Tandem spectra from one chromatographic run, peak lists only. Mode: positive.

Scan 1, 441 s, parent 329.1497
119.085 ... 68
128.063 ... 46
131.083 ... 54
143.080 ... 41
157.103 ... 67
171.113 ... 55
217.049 ... 37
217.196 ... 59
226.128 ... 56
239.182 ... 56
281.190 ... 62
283.206 ... 42
327.193 ... 38
327.229 ... 100

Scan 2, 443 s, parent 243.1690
171.091 ... 32
172.091 ... 26
185.104 ... 54
186.115 ... 71
187.119 ... 41
198.113 ... 28
200.129 ... 37
201.103 ... 28
201.138 ... 54
202.140 ... 29
213.138 ... 83
214.140 ... 39
228.163 ... 100
229.177 ... 27

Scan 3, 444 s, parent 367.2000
135.049 ... 44
150.006 ... 42
150.104 ... 46
152.114 ... 47
171.118 ... 49
173.982 ... 51
213.028 ... 43
214.113 ... 60
281.121 ... 45
313.182 ... 46
322.798 ... 44
325.869 ... 42
329.174 ... 100
350.272 ... 48

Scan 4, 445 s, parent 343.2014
95.046 ... 95
129.070 ... 100
135.121 ... 78
137.095 ... 74
147.113 ... 69
153.130 ... 68
163.110 ... 83
185.136 ... 81
191.139 ... 80
191.177 ... 70
239.150 ... 69
299.198 ... 70
300.205 ... 72
341.252 ... 90

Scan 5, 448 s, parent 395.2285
61.007 ... 33
121.106 ... 39
169.098 ... 37
192.004 ... 42
209.099 ... 33
242.051 ... 52
265.033 ... 36
294.045 ... 36
306.192 ... 39
318.241 ... 35
319.221 ... 100
331.174 ... 34
337.867 ... 34
393.214 ... 86

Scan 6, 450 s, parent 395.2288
189.017 ... 31
195.132 ... 31
205.122 ... 32
227.197 ... 37
229.199 ... 37
235.130 ... 34
257.076 ... 36
295.141 ... 33
297.035 ... 33
315.178 ... 37
332.364 ... 34
353.171 ... 100
354.177 ... 39
393.211 ... 34

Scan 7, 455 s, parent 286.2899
133.097 ... 35
135.117 ... 45
153.021 ... 40
160.120 ... 35
171.122 ... 45
173.129 ... 35
177.156 ... 38
178.148 ... 35
196.078 ... 38
209.978 ... 35
220.941 ... 37
223.199 ... 36
269.227 ... 100
284.329 ... 93

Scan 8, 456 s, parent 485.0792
107.965 ... 63
115.060 ... 64
121.064 ... 71
185.121 ... 66
216.127 ... 86
244.883 ... 69
249.083 ... 63
275.108 ... 64
375.264 ... 70
387.196 ... 64
407.190 ... 73
442.312 ... 100
483.285 ... 86
483.313 ... 77

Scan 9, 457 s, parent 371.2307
125.102 ... 9
170.103 ... 12
185.131 ... 8
192.939 ... 8
209.045 ... 8
269.226 ... 8
287.233 ... 17
305.055 ... 8
309.219 ... 100
310.224 ... 25
349.000 ... 10
368.230 ... 15
369.239 ... 32
369.386 ... 9

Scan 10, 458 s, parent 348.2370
149.130 ... 66
150.006 ... 66
233.144 ... 47
238.962 ... 50
267.009 ... 59
288.972 ... 58
323.749 ... 66
326.203 ... 49
329.247 ... 54
331.268 ... 57
332.265 ... 58
346.253 ... 100
346.736 ... 74

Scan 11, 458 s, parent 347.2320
120.992 ... 37
121.097 ... 43
149.135 ... 50
171.114 ... 36
172.121 ... 36
179.066 ... 40
200.773 ... 36
273.052 ... 45
276.814 ... 47
281.907 ... 42
295.185 ... 57
345.158 ... 44
345.193 ... 100
345.263 ... 48

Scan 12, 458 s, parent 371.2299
113.094 ... 9
131.079 ... 9
133.103 ... 18
145.102 ... 9
149.136 ... 9
173.132 ... 10
199.145 ... 12
205.127 ... 9
269.226 ... 10
309.219 ... 100
310.221 ... 29
311.125 ... 9
369.229 ... 9
369.390 ... 9

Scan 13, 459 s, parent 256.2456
76.111 ... 71
88.075 ... 76
97.067 ... 89
105.080 ... 65
116.111 ... 95
124.034 ... 62
133.091 ... 100
145.064 ... 65
174.142 ... 75
191.180 ... 67

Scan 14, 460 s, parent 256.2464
102.088 ... 92
125.131 ... 92
144.918 ... 75
151.117 ... 100
153.056 ... 94
153.961 ... 83
160.122 ... 67
169.015 ... 79
175.980 ... 85
181.162 ... 85
187.105 ... 71
189.163 ... 100
234.017 ... 77
239.141 ... 67

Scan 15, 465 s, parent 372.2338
142.064 ... 38
143.091 ... 46
202.942 ... 53
209.140 ... 45
239.107 ... 45
266.990 ... 42
280.211 ... 41
288.026 ... 38
288.916 ... 38
331.265 ... 38
352.362 ... 50
355.069 ... 100
369.237 ... 41
370.237 ... 88

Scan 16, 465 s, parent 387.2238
181.086 ... 24
191.105 ... 19
217.120 ... 23
218.126 ... 17
258.159 ... 47
259.167 ... 17
260.168 ... 17
261.149 ... 19
299.161 ... 100
300.162 ... 41
316.167 ... 28
319.228 ... 20
369.236 ... 23
385.235 ... 23

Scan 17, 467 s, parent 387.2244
181.085 ... 4
217.119 ... 20
218.125 ... 5
220.143 ... 5
258.157 ... 36
259.160 ... 5
261.146 ... 6
287.161 ... 9
299.161 ... 100
300.165 ... 16
301.176 ... 8
369.238 ... 14
370.247 ... 6

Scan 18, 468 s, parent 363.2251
226.950 ... 11
234.158 ... 39
235.158 ... 10
247.167 ... 12
251.156 ... 8
263.167 ... 14
274.152 ... 14
275.161 ... 100
276.163 ... 27
277.215 ... 14
331.257 ... 9
345.238 ... 27
347.249 ... 10
361.236 ... 15

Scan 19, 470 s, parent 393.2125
147.089 ... 65
149.021 ... 59
150.133 ... 78
191.084 ... 62
243.214 ... 58
257.146 ... 68
275.184 ... 86
287.132 ... 68
320.265 ... 61
346.733 ... 57
348.272 ... 70
349.268 ... 57
361.713 ... 62
390.259 ... 100

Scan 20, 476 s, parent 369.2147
159.124 ... 58
169.089 ... 82
183.119 ... 56
187.116 ... 70
193.100 ... 56
195.119 ... 55
208.126 ... 55
263.181 ... 55
289.198 ... 56
311.235 ... 58
324.341 ... 60
326.217 ... 58
351.295 ... 57
367.220 ... 100

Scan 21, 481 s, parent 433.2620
109.068 ... 66
144.100 ... 56
149.021 ... 54
167.035 ... 55
172.085 ... 66
224.140 ... 56
279.037 ... 62
347.214 ... 93
363.244 ... 66
363.282 ... 57
374.271 ... 62
415.280 ... 100
416.273 ... 80
431.274 ... 55

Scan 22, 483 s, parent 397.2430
131.081 ... 58
166.079 ... 53
180.096 ... 49
185.116 ... 56
204.067 ... 66
235.132 ... 100
264.205 ... 48
335.860 ... 51
337.233 ... 48
355.190 ... 92
359.118 ... 53
375.721 ... 55
394.280 ... 53
395.252 ... 100

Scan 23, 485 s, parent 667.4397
149.094 ... 9
213.079 ... 8
220.940 ... 9
227.072 ... 9
304.264 ... 9
319.222 ... 10
345.161 ... 9
345.239 ... 100
346.243 ... 18
369.233 ... 21
387.247 ... 15
422.119 ... 11
530.951 ... 10
601.834 ... 9

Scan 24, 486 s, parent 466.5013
105.096 ... 34
131.087 ... 36
149.014 ... 35
172.111 ... 36
181.104 ... 37
196.049 ... 40
316.240 ... 42
377.277 ... 36
389.110 ... 100
397.275 ... 36
405.331 ... 38
420.304 ... 65
463.297 ... 36
464.295 ... 39

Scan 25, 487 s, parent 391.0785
133.085 ... 10
135.117 ... 11
205.123 ... 11
231.184 ... 10
234.110 ... 10
305.249 ... 11
309.177 ... 19
311.260 ... 10
347.254 ... 25
388.242 ... 12
389.107 ... 100
389.183 ... 24
389.215 ... 15
389.301 ... 10

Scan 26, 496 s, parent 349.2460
107.085 ... 26
147.117 ... 43
149.131 ... 32
159.120 ... 41
165.132 ... 36
229.197 ... 36
230.200 ... 24
269.227 ... 28
287.242 ... 72
303.228 ... 100
331.264 ... 40
333.298 ... 37
345.235 ... 33
347.256 ... 73

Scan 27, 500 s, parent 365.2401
110.033 ... 12
123.044 ... 11
151.073 ... 9
179.103 ... 14
193.122 ... 9
222.158 ... 16
226.952 ... 18
235.140 ... 8
237.143 ... 19
263.159 ... 100
265.161 ... 9
278.181 ... 8
347.257 ... 22
350.271 ... 10

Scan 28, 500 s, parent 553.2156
182.897 ... 56
183.080 ... 58
195.940 ... 53
223.099 ... 49
278.898 ... 53
350.308 ... 52
357.190 ... 47
395.306 ... 51
465.245 ... 55
490.957 ... 49
536.366 ... 79
537.385 ... 47
550.627 ... 98
551.349 ... 100

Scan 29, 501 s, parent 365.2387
158.963 ... 11
180.112 ... 11
192.158 ... 10
193.116 ... 9
222.157 ... 11
261.219 ... 7
263.162 ... 100
264.164 ... 8
333.276 ... 8
347.249 ... 11
363.162 ... 8
363.218 ... 10
363.248 ... 13
363.283 ... 7

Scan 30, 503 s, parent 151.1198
93.059 ... 6
93.885 ... 7
105.058 ... 7
107.074 ... 7
108.081 ... 8
120.084 ... 12
121.035 ... 8
121.088 ... 11
127.992 ... 7
134.096 ... 35
134.838 ... 6
135.104 ... 100
136.108 ... 19
149.023 ... 7

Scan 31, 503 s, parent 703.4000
137.025 ... 9
309.990 ... 9
337.196 ... 10
345.245 ... 12
357.204 ... 35
365.263 ... 22
366.270 ... 17
369.238 ... 100
370.245 ... 28
372.259 ... 18
373.195 ... 10
385.239 ... 10
521.275 ... 10
703.404 ... 9

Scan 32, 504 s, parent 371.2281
91.056 ... 7
159.115 ... 6
183.099 ... 6
199.148 ... 6
206.124 ... 5
220.940 ... 6
229.164 ... 5
245.065 ... 6
286.193 ... 7
306.138 ... 6
326.222 ... 5
368.955 ... 5
369.238 ... 100
369.307 ... 5

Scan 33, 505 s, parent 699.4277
217.120 ... 10
226.946 ... 13
327.247 ... 9
345.257 ... 8
353.249 ... 8
357.202 ... 52
358.208 ... 26
362.948 ... 8
363.210 ... 9
365.264 ... 100
366.267 ... 24
369.239 ... 30
424.895 ... 8
579.324 ... 8

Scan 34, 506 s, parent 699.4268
61.045 ... 8
226.949 ... 15
235.130 ... 58
236.135 ... 11
311.299 ... 10
356.909 ... 12
357.204 ... 60
358.206 ... 18
362.919 ... 8
364.250 ... 8
365.266 ... 100
366.267 ... 16
423.215 ... 8
697.319 ... 9

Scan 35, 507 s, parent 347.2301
105.070 ... 10
117.087 ... 10
119.092 ... 8
145.103 ... 10
147.094 ... 8
147.118 ... 10
161.096 ... 10
175.836 ... 8
189.131 ... 10
189.164 ... 11
243.212 ... 12
303.238 ... 14
345.161 ... 14
345.240 ... 100

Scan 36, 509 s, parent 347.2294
151.118 ... 19
158.970 ... 23
201.130 ... 18
206.968 ... 21
219.169 ... 19
232.918 ... 18
247.201 ... 30
248.212 ... 22
273.199 ... 21
279.883 ... 18
286.323 ... 22
330.203 ... 21
345.241 ... 100
345.271 ... 28

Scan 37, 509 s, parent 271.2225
107.085 ... 73
135.117 ... 38
145.105 ... 71
147.117 ... 56
149.133 ... 100
159.116 ... 30
161.134 ... 98
163.147 ... 42
172.124 ... 28
187.143 ... 44
189.165 ... 31
201.164 ... 35
213.167 ... 28
215.179 ... 87

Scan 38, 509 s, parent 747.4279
148.123 ... 5
149.132 ... 6
177.160 ... 6
347.257 ... 5
353.248 ... 23
354.254 ... 10
357.203 ... 49
358.205 ... 14
371.253 ... 5
411.249 ... 13
413.265 ... 100
414.269 ... 20
415.270 ... 6
437.332 ... 5

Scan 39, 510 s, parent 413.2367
123.117 ... 5
133.101 ... 6
147.116 ... 5
148.120 ... 5
161.135 ... 5
163.146 ... 8
173.130 ... 7
175.146 ... 5
271.242 ... 18
293.226 ... 19
351.230 ... 12
352.284 ... 6
353.245 ... 100
354.249 ... 44

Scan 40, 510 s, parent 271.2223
119.086 ... 55
123.117 ... 52
133.100 ... 100
137.132 ... 48
147.113 ... 77
149.130 ... 97
161.132 ... 55
163.147 ... 47
173.131 ... 91
175.146 ... 94
187.147 ... 91
189.166 ... 99
215.179 ... 53
229.197 ... 56

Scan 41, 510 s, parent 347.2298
129.066 ... 51
151.113 ... 42
193.098 ... 49
235.996 ... 48
247.191 ... 48
281.898 ... 41
303.232 ... 39
304.234 ... 33
314.132 ... 53
327.281 ... 47
345.148 ... 39
345.235 ... 98
345.277 ... 100

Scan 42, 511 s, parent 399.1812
107.074 ... 55
126.937 ... 54
147.824 ... 52
159.110 ... 47
167.040 ... 49
179.131 ... 48
183.113 ... 55
204.113 ... 53
207.140 ... 54
273.115 ... 52
279.088 ... 49
331.927 ... 48
357.203 ... 94
397.276 ... 100

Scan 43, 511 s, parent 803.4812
271.238 ... 6
293.220 ... 5
301.101 ... 5
353.243 ... 9
354.247 ... 8
356.845 ... 4
365.924 ... 5
383.266 ... 4
413.265 ... 100
413.392 ... 4
414.269 ... 52
415.261 ... 13
482.267 ... 5
516.878 ... 4

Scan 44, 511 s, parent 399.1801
123.117 ... 26
124.943 ... 29
144.077 ... 30
171.100 ... 25
259.191 ... 22
263.150 ... 21
305.141 ... 21
337.146 ... 26
357.200 ... 100
358.211 ... 29
383.266 ... 25
396.253 ... 32
397.197 ... 22
397.269 ... 75

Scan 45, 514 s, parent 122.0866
60.943 ... 23
94.069 ... 34
102.956 ... 26
105.075 ... 30
106.065 ... 82
107.074 ... 100
108.078 ... 32

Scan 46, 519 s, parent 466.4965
93.071 ... 78
105.073 ... 84
143.145 ... 87
189.086 ... 76
234.136 ... 72
235.136 ... 78
254.162 ... 72
267.143 ... 87
311.196 ... 82
373.709 ... 75
388.906 ... 100
399.291 ... 81
419.905 ... 90
464.245 ... 73

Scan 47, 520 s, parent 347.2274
143.092 ... 42
149.022 ... 37
149.132 ... 39
151.114 ... 38
158.963 ... 38
164.135 ... 45
223.142 ... 43
276.218 ... 47
291.223 ... 38
303.224 ... 100
329.211 ... 38
345.149 ... 61
345.202 ... 45
345.241 ... 58

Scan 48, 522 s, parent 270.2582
119.086 ... 62
133.102 ... 65
168.049 ... 64
172.972 ... 58
173.135 ... 62
187.148 ... 55
188.152 ... 80
217.187 ... 54
229.196 ... 100
245.114 ... 62

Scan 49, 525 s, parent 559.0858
105.032 ... 36
145.100 ... 38
148.103 ... 37
203.100 ... 38
252.139 ... 40
261.710 ... 41
288.919 ... 40
295.203 ... 44
301.209 ... 100
392.272 ... 39
459.788 ... 37
497.398 ... 37
513.385 ... 38
557.244 ... 49

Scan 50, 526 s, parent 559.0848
158.963 ... 41
193.083 ... 44
255.213 ... 46
274.033 ... 48
286.007 ... 42
288.926 ... 42
289.145 ... 41
305.132 ... 70
311.136 ... 43
362.925 ... 42
372.161 ... 46
374.098 ... 46
439.268 ... 51
557.348 ... 100

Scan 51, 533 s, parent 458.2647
123.115 ... 61
133.096 ... 65
140.963 ... 59
159.039 ... 56
172.072 ... 70
185.948 ... 67
188.081 ... 62
226.943 ... 76
275.146 ... 59
306.810 ... 65
308.143 ... 65
341.254 ... 72
455.387 ... 68
456.359 ... 100

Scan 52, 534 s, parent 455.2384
117.069 ... 95
131.085 ... 82
147.122 ... 87
163.107 ... 78
172.073 ... 93
193.194 ... 80
194.075 ... 78
313.201 ... 100
397.236 ... 82
415.218 ... 83
452.289 ... 95
452.539 ... 85
453.190 ... 98
453.268 ... 85

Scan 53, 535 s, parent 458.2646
93.070 ... 14
172.073 ... 100
178.167 ... 14
187.149 ... 14
295.189 ... 14
313.286 ... 14
373.200 ... 13
425.304 ... 14
439.211 ... 14
441.057 ... 17
443.237 ... 13
449.239 ... 14
455.276 ... 18
455.440 ... 13

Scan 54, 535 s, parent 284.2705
109.098 ... 86
123.120 ... 73
145.095 ... 66
147.120 ... 66
165.014 ... 77
204.035 ... 82
214.213 ... 77
223.143 ... 79
240.097 ... 71
254.087 ... 100
257.163 ... 66
264.232 ... 87
269.328 ... 66
282.154 ... 65

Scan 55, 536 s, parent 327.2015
120.005 ... 54
129.985 ... 57
133.031 ... 56
156.107 ... 64
211.218 ... 68
246.881 ... 73
246.994 ... 56
261.136 ... 65
284.293 ... 56
299.259 ... 100
306.125 ... 68
325.053 ... 62
325.225 ... 57
325.275 ... 75

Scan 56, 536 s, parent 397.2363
93.074 ... 22
110.026 ... 17
157.125 ... 21
171.138 ... 20
178.106 ... 21
209.141 ... 16
244.906 ... 16
258.890 ... 17
307.865 ... 20
317.254 ... 18
376.969 ... 19
395.179 ... 18
395.254 ... 100
395.293 ... 27

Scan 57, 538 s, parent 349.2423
149.021 ... 32
173.130 ... 36
181.107 ... 54
207.174 ... 35
226.962 ... 37
274.945 ... 33
301.211 ... 34
305.245 ... 31
306.275 ... 45
307.087 ... 33
311.047 ... 37
331.296 ... 30
346.276 ... 39
347.266 ... 100

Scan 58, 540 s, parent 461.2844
147.084 ... 37
181.104 ... 49
193.089 ... 38
202.095 ... 34
259.937 ... 34
333.102 ... 34
375.251 ... 60
379.000 ... 39
379.879 ... 33
443.310 ... 100
444.314 ... 47
445.369 ... 40
458.732 ... 34
459.322 ... 61

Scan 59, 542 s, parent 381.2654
127.113 ... 49
156.975 ... 49
177.085 ... 50
179.144 ... 57
226.953 ... 47
243.949 ... 46
277.037 ... 48
300.241 ... 47
321.236 ... 45
337.709 ... 48
338.345 ... 47
340.861 ... 45
379.208 ... 97
379.304 ... 100

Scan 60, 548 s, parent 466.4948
167.076 ... 45
177.091 ... 63
179.072 ... 56
335.172 ... 61
391.234 ... 57
399.366 ... 47
400.363 ... 50
403.356 ... 50
432.305 ... 85
445.364 ... 96
446.364 ... 100
463.290 ... 63
463.380 ... 78
464.392 ... 46

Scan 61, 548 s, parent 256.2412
97.098 ... 67
98.095 ... 71
126.130 ... 76
170.078 ... 65
175.152 ... 64
191.179 ... 65
195.909 ... 71
209.190 ... 70
210.195 ... 70
212.191 ... 100
215.935 ... 62
236.041 ... 86
238.252 ... 76
240.263 ... 75

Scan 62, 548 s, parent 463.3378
113.096 ... 24
139.075 ... 27
155.071 ... 28
165.098 ... 23
177.091 ... 50
242.281 ... 35
305.211 ... 35
315.205 ... 24
385.358 ... 33
403.362 ... 31
404.391 ... 25
428.728 ... 25
445.368 ... 100
446.376 ... 37

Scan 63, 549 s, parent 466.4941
133.105 ... 73
137.029 ... 61
139.073 ... 59
165.054 ... 88
181.088 ... 57
242.291 ... 59
382.304 ... 57
404.362 ... 85
417.373 ... 62
445.373 ... 100
446.376 ... 58
455.813 ... 68
459.500 ... 64
463.290 ... 61

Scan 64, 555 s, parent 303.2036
121.034 ... 13
132.988 ... 22
133.107 ... 17
138.103 ... 16
156.986 ... 15
175.155 ... 15
212.240 ... 14
240.230 ... 15
243.215 ... 15
300.221 ... 15
300.732 ... 15
301.004 ... 16
301.088 ... 14
301.127 ... 100

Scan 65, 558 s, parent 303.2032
109.099 ... 42
117.071 ... 46
161.131 ... 44
189.123 ... 40
203.181 ... 75
226.126 ... 42
231.226 ... 44
259.203 ... 61
260.214 ... 45
265.197 ... 53
265.258 ... 50
278.151 ... 54
294.159 ... 40
301.130 ... 100

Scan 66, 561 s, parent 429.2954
132.086 ... 52
225.044 ... 42
226.951 ... 100
231.139 ... 64
245.116 ... 67
289.219 ... 38
353.248 ... 64
365.153 ... 38
385.234 ... 47
386.256 ... 45
398.150 ... 51
415.265 ... 41
426.253 ... 42
427.330 ... 55

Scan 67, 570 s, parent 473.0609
116.052 ... 20
147.113 ... 6
172.118 ... 11
173.120 ... 11
195.103 ... 5
208.078 ... 7
227.952 ... 6
286.030 ... 6
378.246 ... 7
431.334 ... 6
449.254 ... 6
470.289 ... 12
471.105 ... 100
471.288 ... 11

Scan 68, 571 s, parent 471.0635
116.053 ... 30
172.115 ... 100
173.118 ... 21
174.115 ... 9
268.028 ... 14
270.023 ... 10
286.030 ... 31
396.166 ... 12
431.341 ... 13
468.530 ... 14
469.232 ... 9
469.289 ... 45
469.337 ... 21
469.384 ... 10

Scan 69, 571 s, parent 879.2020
172.116 ... 15
471.104 ... 100
472.107 ... 31
473.103 ... 53
474.104 ... 10
475.100 ... 9

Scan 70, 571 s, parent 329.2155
111.076 ... 83
121.095 ... 81
123.076 ... 75
135.112 ... 89
145.117 ... 71
163.113 ... 78
171.115 ... 68
182.113 ... 100
199.142 ... 68
201.160 ... 92
233.961 ... 73
265.204 ... 68
267.205 ... 75
286.306 ... 78

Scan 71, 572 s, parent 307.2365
95.088 ... 23
109.102 ... 46
123.117 ... 51
133.101 ... 30
135.080 ... 25
137.132 ... 32
149.133 ... 38
159.114 ... 30
177.166 ... 29
179.143 ... 33
183.139 ... 26
243.210 ... 86
261.221 ... 100
305.160 ... 71

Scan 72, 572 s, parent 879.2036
172.115 ... 18
471.105 ... 100
472.107 ... 20
473.101 ... 53
474.102 ... 15
475.098 ... 8

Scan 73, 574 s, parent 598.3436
137.130 ... 38
169.107 ... 43
189.041 ... 38
239.041 ... 36
247.161 ... 38
277.148 ... 33
279.182 ... 35
311.297 ... 38
371.205 ... 33
443.281 ... 33
459.242 ... 33
461.753 ... 34
595.387 ... 100
595.915 ... 34

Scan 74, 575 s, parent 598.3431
124.085 ... 29
187.145 ... 26
201.125 ... 28
226.955 ... 55
397.194 ... 26
527.230 ... 31
529.357 ... 28
530.873 ... 24
587.407 ... 34
587.904 ... 37
595.375 ... 62
595.918 ... 100
596.383 ... 42
596.415 ... 42

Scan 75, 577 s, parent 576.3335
140.117 ... 74
158.962 ... 64
237.103 ... 59
297.140 ... 62
319.232 ... 72
413.320 ... 57
459.318 ... 57
509.883 ... 57
511.974 ... 61
565.881 ... 64
573.304 ... 72
573.393 ... 71
573.902 ... 100
574.408 ... 67

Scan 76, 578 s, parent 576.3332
160.973 ... 69
182.978 ... 65
288.922 ... 92
299.119 ... 68
327.217 ... 81
336.249 ... 81
371.163 ... 91
474.479 ... 82
523.480 ... 73
557.581 ... 72
565.394 ... 100
573.457 ... 68
573.858 ... 73
573.911 ... 94

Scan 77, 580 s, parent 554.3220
198.116 ... 34
219.067 ... 33
281.037 ... 30
333.184 ... 30
376.264 ... 35
465.323 ... 29
473.357 ... 29
506.295 ... 27
526.343 ... 37
543.873 ... 30
550.624 ... 36
551.355 ... 100
551.901 ... 50
552.396 ... 45

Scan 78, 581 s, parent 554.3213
99.043 ... 33
173.160 ... 31
177.046 ... 29
188.099 ... 27
208.147 ... 29
359.276 ... 37
376.257 ... 30
377.239 ... 33
398.043 ... 29
460.236 ... 30
543.886 ... 32
551.353 ... 100
551.623 ... 47
552.359 ... 53

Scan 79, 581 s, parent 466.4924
105.072 ... 77
135.046 ... 57
140.898 ... 63
172.113 ... 59
176.116 ... 67
180.989 ... 61
226.956 ... 100
244.857 ... 62
255.085 ... 57
315.160 ... 58
359.197 ... 61
449.309 ... 57
463.301 ... 75
464.374 ... 75

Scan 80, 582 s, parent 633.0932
160.086 ... 36
226.953 ... 41
299.162 ... 44
300.054 ... 36
305.167 ... 35
306.172 ... 46
323.164 ... 47
362.922 ... 100
381.199 ... 41
430.915 ... 89
448.105 ... 36
455.201 ... 43
497.164 ... 36
630.438 ... 39

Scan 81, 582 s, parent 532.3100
149.066 ... 44
158.961 ... 48
198.109 ... 53
226.951 ... 70
246.074 ... 51
366.114 ... 48
391.198 ... 52
395.924 ... 53
396.240 ... 63
406.787 ... 47
529.385 ... 64
529.430 ... 63
530.320 ... 45
530.414 ... 100

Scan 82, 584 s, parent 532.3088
177.116 ... 57
188.103 ... 54
228.955 ... 50
232.134 ... 54
298.165 ... 77
313.260 ... 49
358.260 ... 50
395.228 ... 87
522.369 ... 53
526.309 ... 57
529.829 ... 53
529.872 ... 53
530.389 ... 100
530.806 ... 69

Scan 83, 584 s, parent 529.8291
135.122 ... 45
149.129 ... 43
166.096 ... 58
254.873 ... 37
276.149 ... 38
455.206 ... 37
463.287 ... 44
514.380 ... 38
521.370 ... 95
521.869 ... 66
527.264 ... 52
527.386 ... 100
527.817 ... 38
528.297 ... 68

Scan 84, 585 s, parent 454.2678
119.086 ... 90
120.091 ... 22
147.078 ... 16
169.084 ... 16
224.105 ... 44
232.171 ... 16
308.199 ... 23
321.209 ... 17
336.230 ... 97
337.233 ... 37
341.234 ... 17
413.265 ... 100
414.265 ... 30
452.346 ... 16

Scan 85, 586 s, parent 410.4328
107.962 ... 41
146.984 ... 49
171.969 ... 44
172.120 ... 42
177.113 ... 42
186.224 ... 45
212.244 ... 45
254.232 ... 41
307.274 ... 42
327.229 ... 39
341.243 ... 47
352.284 ... 75
372.173 ... 56
391.318 ... 100

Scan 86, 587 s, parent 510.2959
177.119 ... 41
221.137 ... 37
373.712 ... 41
431.129 ... 38
471.102 ... 64
473.100 ... 40
490.413 ... 36
499.864 ... 37
507.325 ... 100
507.376 ... 36
507.862 ... 47
508.327 ... 69
508.361 ... 55
508.543 ... 38

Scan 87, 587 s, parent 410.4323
123.117 ... 43
172.120 ... 42
189.015 ... 36
193.091 ... 40
226.954 ... 40
245.058 ... 37
323.229 ... 80
324.227 ... 36
341.233 ... 100
352.277 ... 75
365.307 ... 36
371.249 ... 36
372.162 ... 38
394.180 ... 41

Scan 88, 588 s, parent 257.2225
97.105 ... 5
103.073 ... 7
104.077 ... 4
107.085 ... 6
117.074 ... 5
153.130 ... 6
156.892 ... 4
158.093 ... 4
187.174 ... 5
191.180 ... 7
209.190 ... 5
229.216 ... 100
230.221 ... 7
247.222 ... 7

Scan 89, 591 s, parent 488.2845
144.077 ... 39
187.143 ... 30
254.141 ... 28
288.203 ... 31
306.187 ... 30
413.264 ... 100
414.267 ... 44
419.227 ... 28
428.247 ... 36
477.343 ... 32
485.275 ... 35
485.785 ... 30
486.299 ... 49
486.399 ... 29

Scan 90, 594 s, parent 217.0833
118.087 ... 96
196.124 ... 72
197.134 ... 100
215.082 ... 91
215.145 ... 74

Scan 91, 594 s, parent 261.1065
119.086 ... 41
157.102 ... 62
184.886 ... 51
212.136 ... 42
217.159 ... 49
233.073 ... 53
242.139 ... 49
259.077 ... 37
259.118 ... 100
259.150 ... 49
259.217 ... 50
259.281 ... 52

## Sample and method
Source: Cyanobacteria
Acquired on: maXis
Preparation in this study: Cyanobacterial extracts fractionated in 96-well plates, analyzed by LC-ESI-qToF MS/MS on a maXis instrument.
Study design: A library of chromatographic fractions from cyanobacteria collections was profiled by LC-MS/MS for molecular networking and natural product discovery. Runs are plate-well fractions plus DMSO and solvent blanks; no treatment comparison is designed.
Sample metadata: method: LC-ESI-qToF MS/MS, maXis
Title: Cyanobacteria
Accession: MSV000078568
